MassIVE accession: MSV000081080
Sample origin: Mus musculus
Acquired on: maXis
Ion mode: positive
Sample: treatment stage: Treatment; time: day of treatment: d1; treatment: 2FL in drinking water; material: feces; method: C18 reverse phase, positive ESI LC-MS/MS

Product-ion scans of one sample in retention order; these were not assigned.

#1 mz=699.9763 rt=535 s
699.9755|100
698.1076|15
698.4401|11
563.3790|7
447.2978|6
117.0911|5
90.9765|4
226.9536|3
327.2258|3
389.2540|3
87.0451|3
315.1748|3
215.1496|3
505.3253|2
696.7767|2
148.0123|2
338.2041|2
505.3534|2
184.8921|2
621.4327|2
630.7278|2
195.1277|2
368.8011|2
415.1205|2
151.0974|2
183.0386|2
300.1860|2
543.2413|2
644.7538|2
696.4363|2
158.9630|2
242.9068|2
299.1398|2
424.7262|2
603.8466|2
157.1162|2

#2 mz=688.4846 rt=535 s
447.2921|100
621.4241|49
563.3751|48
157.1256|46
175.1334|44
117.0898|39
389.2491|36
255.1534|33
448.2964|32
679.4609|32
313.1987|31
331.2077|26
445.2710|26
139.0769|24
505.3420|23
506.3376|23
184.8911|22
429.2792|21
661.4788|20
446.9193|19
686.9644|19
302.8301|18
332.2024|18
645.7491|18
108.0852|18
233.1723|18
681.4603|18
418.2386|17
390.2565|17
102.0971|17
276.8741|17
686.4454|17
210.8932|16
282.2855|16
644.7386|16
103.0393|16

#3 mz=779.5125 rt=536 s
779.5081|100
233.1738|13
737.4661|13
491.2801|12
737.5012|10
133.0886|9
775.8620|8
337.2068|8
636.1364|8
723.4573|8
156.8397|8
157.1286|7
217.1809|7
598.9121|7
158.1120|7
473.1867|7
108.0819|7
477.3038|7
557.8408|7
103.0373|6
175.0983|6
429.2911|6
246.1227|6
373.2391|6
502.7997|6
593.3517|6
736.4785|6
155.9621|6
562.8383|6
563.3667|6
695.4707|6
188.1026|6
257.1339|6
300.1997|6
340.2949|6
390.2641|6

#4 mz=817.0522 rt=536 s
817.0505|100
565.3522|9
117.0920|8
739.4919|8
564.3769|8
537.5387|8
419.7426|7
191.1302|6
554.8726|6
609.4078|6
144.0796|6
196.0201|6
137.1099|5
813.9330|5
99.0808|5
346.1951|5
723.4731|5
157.1012|5
737.6227|5
115.0799|5
120.0157|5
815.4349|5
735.4753|5
812.9951|5
815.0677|5
325.8129|5
372.2374|5
442.2582|5
561.3602|4
140.9564|4
244.1649|4
291.2127|4
814.7142|4
563.3770|4
815.2493|4
815.5258|4

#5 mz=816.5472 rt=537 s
816.5507|100
343.2207|8
449.2745|7
98.9639|6
143.0746|6
397.7325|6
87.0470|5
535.8309|5
103.0758|5
679.4562|5
707.4286|5
634.2133|5
684.7086|5
215.1502|5
740.5009|5
752.2298|5
814.5071|5
117.0893|5
192.1377|5
230.9876|5
99.0787|5
539.2877|5
159.0986|5
438.1920|5
133.0853|4
184.8804|4
488.3251|4
484.7383|4
316.8474|4
371.2622|4
537.3275|4
670.7304|4
681.4622|4
719.8554|4
725.5631|4
761.1489|4

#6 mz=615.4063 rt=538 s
329.2417|100
615.4022|67
330.2377|18
447.2879|16
390.2613|16
343.2133|15
363.1655|14
117.0614|12
582.1788|12
175.1338|12
381.7407|11
433.2333|11
161.1160|11
612.7346|11
103.0421|11
151.0634|11
345.1848|11
286.1366|10
533.3167|10
87.0433|10
403.2625|10
175.0933|10
339.2364|10
101.0993|10
103.0839|10
430.8065|10
520.3672|10
389.2457|9
99.0807|9
148.0101|9
271.0898|9
394.2181|9
283.1851|9
460.8066|9
461.2627|9

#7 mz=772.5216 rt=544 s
772.5191|100
712.4744|16
244.1686|11
371.2341|10
87.0453|10
346.7140|9
184.8914|9
445.7612|9
548.8683|9
713.4655|9
315.1765|9
722.7072|9
188.1059|9
210.1264|8
203.1256|8
543.8267|8
470.7349|8
166.0896|8
269.8608|8
404.7773|8
493.2848|8
499.2811|8
630.3450|8
700.4355|8
712.1271|8
186.1249|8
338.1932|8
753.4694|8
133.0853|8
683.3420|8
260.1205|8
271.1359|8
367.2651|8
709.4771|8
769.1287|8
226.9570|7

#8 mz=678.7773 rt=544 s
678.7757|100
429.2788|11
108.0842|10
419.2225|10
133.0872|9
207.0286|9
363.1545|9
665.4028|9
302.6752|9
372.2460|9
425.7603|9
527.8452|9
286.1941|8
621.4142|8
585.3785|8
121.0263|8
579.4534|8
422.9224|8
636.4489|8
542.8767|8
657.7075|8
494.2654|8
600.3935|8
640.9907|8
665.5515|8
327.1967|8
609.3744|8
653.4283|8

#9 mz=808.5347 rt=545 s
808.5336|100
679.4086|8
151.0758|8
175.1330|7
447.2944|6
667.4865|6
157.1191|6
802.1641|6
149.0885|5
489.2927|5
710.4645|5
103.0456|5
136.0717|5
177.1170|5
186.1234|5
655.3950|5
131.9045|5
531.3221|5
757.5179|5
242.8502|5
87.0453|5
490.2914|5
752.5034|5
786.2006|5
661.4396|5
317.1454|4
179.0988|4
313.2137|4
619.4372|4
757.8079|4
786.5099|4
151.0978|4
724.9858|4
226.9390|4
256.9688|4
581.1487|4

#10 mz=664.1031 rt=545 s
664.1024|100
661.4396|19
661.7669|11
461.7892|10
166.0897|9
491.7892|9
254.8857|9
662.4420|8
176.1368|8
477.2690|8
133.0893|8
194.0993|8
596.7119|8
481.2830|8
315.1566|8
329.1666|8
427.1726|8
523.3242|8
563.3716|7
360.2132|7
440.2522|7
497.3198|7
615.7319|7
346.7066|7
417.3361|7
468.2925|7
644.9933|7
119.1029|7
268.2044|7
570.3787|7
563.3021|7

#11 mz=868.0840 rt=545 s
868.0856|100
866.5591|18
131.0679|10
117.0895|8
91.0616|7
827.7869|7
864.5703|7
667.4540|6
864.2595|6
505.3387|6
738.6778|6
244.1873|6
778.5354|6
802.0516|6
651.5125|6
361.1986|5
710.2028|5
473.3264|5
859.7361|5
855.1025|5
299.2541|5
447.2878|5
341.8010|5
392.1862|5
667.4146|5
291.2174|5
472.9977|5
797.4809|5
864.1017|5
382.2346|5
531.3084|5
729.0005|5
103.0356|5
478.1741|5
840.5620|5
845.1734|5

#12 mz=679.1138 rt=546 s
679.1100|100
677.4528|22
371.2437|18
157.1340|15
664.9106|14
602.3924|13
517.8179|13
117.0959|13
448.8010|13
173.0922|12
620.3727|12
475.8035|12
175.1362|12
504.8090|12
655.4459|12
666.4083|12
255.1587|11
389.2533|11
620.0855|11
625.0905|11
481.2781|11
605.3969|11
592.3493|11
233.1836|11
635.0905|11
158.0924|10
242.0578|10
351.2422|10
359.6965|10
601.7339|10
193.1201|10
265.0298|10
383.2497|10
495.2790|10
630.7394|10
490.7978|10

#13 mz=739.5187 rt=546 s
133.0865|100
736.4968|72
563.3661|65
447.2916|57
736.0073|56
549.3553|52
679.4526|50
175.1382|48
389.2465|47
621.4382|46
159.1425|45
693.7725|43
317.1863|42
505.3351|42
607.4140|40
653.4103|40
678.1138|39
490.3046|39
518.3111|39
540.4662|39
99.0887|38
432.2703|38
433.2685|38
232.1344|38
401.2534|37
166.0974|37
432.5059|37
117.0945|36
410.2552|36
661.4499|36
693.0630|36
177.1116|36
375.2389|36
625.3738|36
164.9311|35
381.2379|35

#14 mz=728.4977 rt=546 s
728.4981|100
117.0908|2
175.1346|2
215.1473|2
561.3683|2
505.3249|2
725.4800|2
563.3811|2
468.3014|2
195.1239|2
389.2554|2
393.2028|2
233.1757|1
387.2376|1
507.3362|1
101.1115|1
474.2959|1
187.0414|1
621.4145|1
108.0861|1
439.2630|1
447.2925|1
186.1250|1
244.1656|1
721.6926|1
680.1232|1
685.5215|1
490.8156|1

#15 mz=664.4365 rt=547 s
664.4359|100
404.2313|11
371.2405|9
184.8860|9
662.7546|8
331.2094|8
655.9297|8
166.0877|8
411.2386|7
662.4059|7
391.1927|7
644.7614|7
661.7437|7
155.0453|7
263.1336|7
194.1576|6
591.7643|6
233.1912|6
462.2752|6
511.3289|6
435.2598|6
521.3254|6
617.4007|6
643.0361|6
119.0748|6
328.2153|6
351.2337|6
386.7488|6
402.7603|6
417.3444|6

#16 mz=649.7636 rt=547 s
649.7627|100
117.0939|21
447.2941|19
504.2912|17
373.2205|16
429.2750|16
405.2434|15
451.2406|15
393.2066|14
381.2330|14
328.2009|14
490.3225|14
371.2535|13
438.2802|13
146.9433|13
332.6891|13
573.3637|13
230.1488|13
646.7369|13
359.2293|13
546.3566|13
217.0820|12
262.1445|12
507.3225|12
511.3199|12
158.9660|12
585.3160|12
620.5810|12

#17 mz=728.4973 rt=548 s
728.4977|100
157.1017|2
447.2939|2
117.0923|2
621.4232|2
313.1985|2
175.1362|2
390.2544|1
726.7616|1
724.8096|1
389.2484|1
505.3371|1
726.1190|1
483.2715|1
611.3629|1
685.4337|1
217.1259|1
76.1094|1
589.0738|1
172.1103|1
166.0965|1
493.2979|1
679.4694|1
695.4572|1
513.2953|1
717.3148|1
725.4512|1
89.0619|1
191.1299|1

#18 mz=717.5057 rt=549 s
447.2904|100
389.2494|87
563.3773|77
621.4188|64
679.4576|64
505.3344|60
175.1364|60
117.0929|60
99.0808|48
115.0775|38
184.8898|36
387.2379|33
186.1253|32
619.4011|30
133.0907|30
680.4733|28
506.3242|26
197.1164|26
714.1184|26
372.2463|22
332.2186|22
620.0759|22
87.0528|21
122.0653|21
313.2047|21
233.1816|21
482.3829|20
595.3532|20
677.4390|20
713.8156|20
659.4476|20
157.1189|19
188.1059|19
146.8565|19
331.2122|19
681.4508|19

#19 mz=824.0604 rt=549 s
824.0618|100
580.3634|4
233.1806|4
505.3333|4
637.4111|4
108.0843|4
477.3140|4
331.2152|4
820.2034|4
800.5045|4
754.4864|4
564.3834|3
727.1718|3
753.4951|3
621.4300|3
717.4372|3
792.9684|3
309.1076|3
345.7192|3
821.8667|3
99.0769|3
820.8801|3
725.2378|3
811.5579|3
662.0997|3
103.0788|3
176.1369|3
506.3156|3
419.2472|3
206.1344|3
461.2862|3
728.8184|3
817.6434|3
87.0416|3
822.5406|3
186.1317|3

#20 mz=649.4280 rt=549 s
649.4255|100
117.0937|21
647.4201|20
144.0748|14
440.2718|12
175.1357|11
625.3776|11
647.3586|10
349.1859|10
438.2946|10
506.3309|9
344.1909|9
486.1758|9
447.7811|9
563.3835|8
605.3942|8
337.2261|8
505.3407|8
304.2546|8
607.1201|8
461.3026|8
126.0597|7
366.8693|7
639.4670|7
99.1184|7
528.3527|7
562.3403|7

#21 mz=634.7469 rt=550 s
634.7455|100
349.1835|12
447.2886|11
632.1833|11
117.0895|10
157.1214|10
313.1932|9
158.9678|9
196.0167|9
365.2086|8
322.1905|8
393.2031|8
505.3326|8
387.2369|8
297.2438|7
327.2219|7
95.0845|7
523.3087|7
175.1266|7
351.2128|7
109.0281|7
432.7742|7
605.7548|7
367.1943|7
534.8577|7
588.0329|7
284.8102|6
539.3820|6
226.9570|6
628.3613|6

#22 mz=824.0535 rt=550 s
824.0557|100
821.8826|7
822.5532|6
820.1870|6
821.1970|5
580.3607|5
712.8286|5
820.5387|5
405.2382|5
235.1503|5
820.8638|5
206.1387|5
273.1314|4
183.1240|4
821.5703|4
157.1007|4
186.1223|4
285.8091|4
491.2705|4
695.4522|4
188.1019|4
816.1094|4
820.4427|4
176.1304|4
779.8179|4
796.5050|4
816.6150|4
821.5182|4
601.3644|4
786.5663|4
390.2445|4
195.1243|4
737.4365|4
254.1579|4
469.2021|4
822.3799|4

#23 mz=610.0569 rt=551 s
610.0560|100
387.2272|25
540.8466|22
184.8888|22
329.2548|22
117.0918|21
336.1988|21
454.2881|21
144.0791|21
552.3355|20
586.3758|20
231.0529|20
371.2344|19
433.2714|19
517.3262|19
595.3707|19
462.2649|18
233.1669|18
561.8511|18
357.2290|18
419.7452|18
475.2847|18
518.3454|18
351.7233|17
512.8235|17
572.3369|17
555.3297|17
255.1507|16
351.3953|16

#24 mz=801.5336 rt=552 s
801.5350|100
799.4684|6
210.1121|4
375.2141|4
519.3318|4
175.1369|3
535.3463|3
157.1195|3
117.0935|3
447.2895|3
495.2713|3
564.3376|3
621.4193|3
239.1467|3
579.3567|3
619.4089|3
793.4554|3
709.4556|3
738.4840|3
331.6844|3
449.4142|3
583.3762|3
108.0848|2
382.2139|2
159.1418|2
322.3094|2
455.2615|2
458.8016|2
799.1550|2
158.0927|2
651.4166|2
735.2839|2
184.8951|2
215.1647|2
793.9427|2
462.2996|2

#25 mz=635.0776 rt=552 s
635.0753|100
621.3979|10
590.7265|8
447.2834|7
255.0505|6
534.3242|6
360.2160|6
477.2898|6
223.7905|6
533.8335|6
321.2437|6
117.1051|6
342.7157|6
389.2481|6
622.4157|6
423.2356|6
184.8862|5
497.7652|5
570.8354|5
133.0862|5
275.1506|5
423.2765|5
581.3354|5
155.0951|5
215.1501|5
277.8344|5
335.2238|5
90.9731|5
341.0984|5
380.2304|5
389.1997|5
433.3065|5
532.3693|5
115.0773|5

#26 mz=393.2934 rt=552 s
149.0222|100
393.2907|42
150.0236|22
225.0919|14
205.1195|8
151.0333|8
332.1830|8
223.1010|7
296.9675|7
173.0140|7
207.1660|7
333.2031|7
345.1933|7
237.1097|6
254.0324|6
226.9472|6
372.1451|6
148.1219|6
134.0939|6
206.1147|6
215.1384|6
325.1242|6
213.0093|6
280.1122|6
281.1837|6
226.0952|5
261.2596|5
311.9301|5
365.9584|5
347.0647|5
349.2271|5
184.8876|5
336.1525|5
151.1470|5
200.9527|5
210.9110|5

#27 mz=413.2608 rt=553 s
301.1393|100
413.2592|95
189.0131|39
184.8878|28
302.1463|24
411.3024|23
411.4660|19
132.0464|15
281.2042|14
198.1471|14
147.1290|13
171.0051|13
300.1854|13
316.1218|12
327.2277|12
371.1788|12
214.2526|12
411.3772|12
173.0059|11
173.1000|11
311.0841|11
190.0246|10
233.1345|10
159.0061|10
217.0376|10
235.0050|10
273.0534|10
284.8093|10
224.9127|10
225.1632|10
330.2373|10
411.1958|10
179.0003|9
341.2190|9
275.0114|9
297.1366|9

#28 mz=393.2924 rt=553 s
149.0229|100
150.0262|14
393.2932|13
184.8941|10
281.1664|7
199.1052|6
167.0346|6
219.1396|6
226.0261|5
95.0527|5
240.9265|5
225.0409|5
213.1570|5
351.2096|5
121.0270|5
205.0708|5
348.2503|5
349.2304|5
46.9842|4
115.8947|4
100.0473|4
391.2688|4
212.1511|4
279.1544|4
365.1635|4
265.1099|4
151.0300|4
253.0381|4
132.9892|4
283.0975|4
161.1667|4
276.2623|4
171.0036|4
197.0181|4
391.3146|4
233.1102|3

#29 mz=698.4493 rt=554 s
698.4505|100
539.3000|8
389.2410|8
396.2309|8
393.2106|8
117.0897|8
695.4304|8
177.1080|7
349.1956|7
696.7548|7
447.2883|7
447.7740|7
415.2505|6
99.0801|6
108.0855|6
345.0968|6
313.1879|6
696.0965|6
167.0955|6
173.0990|6
480.3603|6
693.6230|6
89.0586|6
231.1083|5
445.2704|5
477.2952|5
297.1384|5
518.3259|5
381.7277|5
469.2797|5
679.5071|5
317.1830|5
482.2356|5
115.0722|5

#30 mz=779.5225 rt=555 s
779.5175|100
776.4910|17
776.1570|16
776.8266|14
777.1610|8
505.3228|4
157.1215|4
762.1535|4
491.3085|4
144.0758|4
115.0733|3
777.8177|3
723.4557|3
376.2279|3
375.2285|3
737.5086|3
621.4125|3
722.1382|3
389.2395|2
777.5057|2
437.1789|2
700.4293|2
108.0866|2
178.1102|2
723.1336|2
186.1236|2
291.2064|2
777.0534|2
85.1018|2
219.1537|2
549.3641|2
210.0452|2
563.3618|2
698.1950|2
755.7773|2
713.4901|2

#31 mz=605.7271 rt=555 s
605.7239|100
374.2151|11
563.3536|11
389.2400|10
447.2875|10
158.9608|9
517.9133|9
305.1532|8
438.2839|8
577.3689|8
537.3076|7
553.0121|7
108.0845|7
517.2937|7
566.5956|7
597.4014|7
535.6708|7
603.3918|7
433.2780|7
471.1758|7
483.2920|6
505.3311|6
196.0230|6
535.3442|6
587.3762|6

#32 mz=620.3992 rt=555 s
539.9983|100
477.9816|67
620.4003|65
558.0085|47
475.9879|27
455.9827|27
393.9642|20
415.9688|20
541.0012|18
389.2440|16
373.9613|13
287.9443|13
331.9529|13
329.9521|12
413.9752|12
351.9522|12
411.9745|11
290.9282|11
149.9465|11
288.9355|10
333.9444|10
489.3198|9
352.0143|9
248.9753|9
433.9676|9
349.9622|9
247.9278|9
455.2795|9
489.2846|9
269.9352|8
284.8081|8
289.9386|8
395.9601|8
352.9507|8
367.1999|8
457.9757|8

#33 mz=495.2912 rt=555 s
495.2921|100
99.1207|9
429.0000|9
327.2188|9
110.1027|8
329.2333|8
217.0490|7
184.8850|7
369.2046|7
107.0515|7
358.2668|7
288.8794|7
426.0856|7
220.9588|7
220.9972|7
255.1355|7
344.2327|7
407.1940|7
389.2640|6
454.2512|6
352.1411|6
359.3362|6
158.9619|6
351.2389|6
397.2508|6
492.9853|6
359.1855|6
437.2061|6
325.2022|6
189.0096|6
260.9088|6
310.8768|6
429.0535|6
226.9519|6
288.9334|6
330.7247|6

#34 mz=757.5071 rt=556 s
757.5061|100
117.0892|7
175.1284|4
313.1923|3
448.2936|3
639.3735|3
389.2493|3
697.4177|3
197.1153|3
411.7350|3
505.3232|3
331.2009|2
310.1758|2
679.4559|2
702.1264|2
99.0790|2
115.0754|2
563.3729|2
255.1591|2
177.1082|2
621.4080|2
101.0936|2
409.7447|2
549.3267|2
337.6873|2
711.4197|2
440.7711|2
755.6138|2
233.1695|2
345.1955|2
369.2843|2
736.7909|2
134.0340|2
166.0918|2
564.3723|2
578.8752|2

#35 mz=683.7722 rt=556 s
683.7731|100
166.0867|8
115.0746|8
447.2896|8
669.3845|7
445.2701|7
628.7526|7
171.0655|7
505.3207|6
498.2881|6
177.1116|5
520.3140|5
666.4298|5
593.3718|5
663.4027|5
349.1681|5
669.1601|5
423.9580|5
255.1557|5
549.3812|5
172.1043|5
586.0656|5
682.0585|5
395.7342|5
396.2247|5
458.7528|5
614.0596|5
481.2553|5
491.7980|5

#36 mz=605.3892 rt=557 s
605.3877|100
603.4019|18
438.7573|14
505.3163|11
435.2444|11
117.0903|9
312.6771|9
447.2863|9
503.3003|8
157.0983|8
226.0344|8
448.2920|8
432.9944|8
380.1823|7
583.3977|7
182.8906|7
498.3235|7
409.2606|7
494.2831|7
99.0810|6
377.2083|6
393.2191|6
453.2639|6
491.2735|6
315.1673|6
421.2309|6
137.1311|6
373.2279|6
519.3208|6
262.9579|6
579.3091|6

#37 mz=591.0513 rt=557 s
591.0482|100
85.0393|9
439.2695|7
389.2402|7
526.3290|7
547.3320|7
177.1188|6
505.3161|6
438.2854|6
555.3525|6
588.6032|6
447.2860|6
468.8134|6
576.8571|6
402.2543|6
97.0317|6
361.2097|6
547.6808|6
430.2708|6
157.1013|5
439.7549|5
123.0908|5
585.9982|5
475.8036|5
151.0828|5
588.2815|5
317.1396|5
449.2803|5
460.2912|5

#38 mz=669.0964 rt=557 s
669.0953|100
567.3048|8
375.2512|8
667.3869|8
432.2584|7
447.2807|6
563.3743|6
374.2343|6
666.0669|6
315.1602|6
593.3624|6
648.7354|6
393.1955|6
493.3157|6
117.0897|5
366.7292|5
509.1058|5
439.2590|5
133.0859|5
349.2406|5
389.7185|5
405.2481|5
475.7950|5
482.3110|5
541.3026|5
89.0602|4
308.1659|4
350.3337|4
144.0706|4
497.8092|4
108.0844|4
166.0855|4
303.1295|4
381.2295|4
635.8859|4

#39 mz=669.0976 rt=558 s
669.0961|100
666.4316|16
663.4551|9
667.3900|9
631.3135|8
389.2452|8
175.1307|8
653.4112|8
375.2259|8
621.4059|7
440.2634|7
666.8120|7
96.9243|6
373.7182|6
375.2016|6
133.0808|6
179.1331|6
622.0076|6
469.7861|6
492.7913|6
570.8721|6
475.8085|6
87.0439|6
366.2123|6
263.1808|6
563.3758|6
460.2835|6
417.7670|6
157.1227|6
338.1905|6

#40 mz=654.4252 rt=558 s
654.4214|100
651.7288|9
87.0450|8
405.2454|8
425.2715|7
468.2764|7
475.2919|6
177.1078|6
439.2640|6
117.0889|6
133.0838|5
651.4328|5
194.1156|5
377.2112|5
184.8844|5
368.2352|5
431.2760|5
151.0678|5
366.2314|5
493.2989|5
564.3290|5
388.7309|5
483.2992|5
651.3740|5
258.1163|5
389.2386|5
562.3451|5
613.1596|5
593.3737|4
196.1316|4
483.2721|4
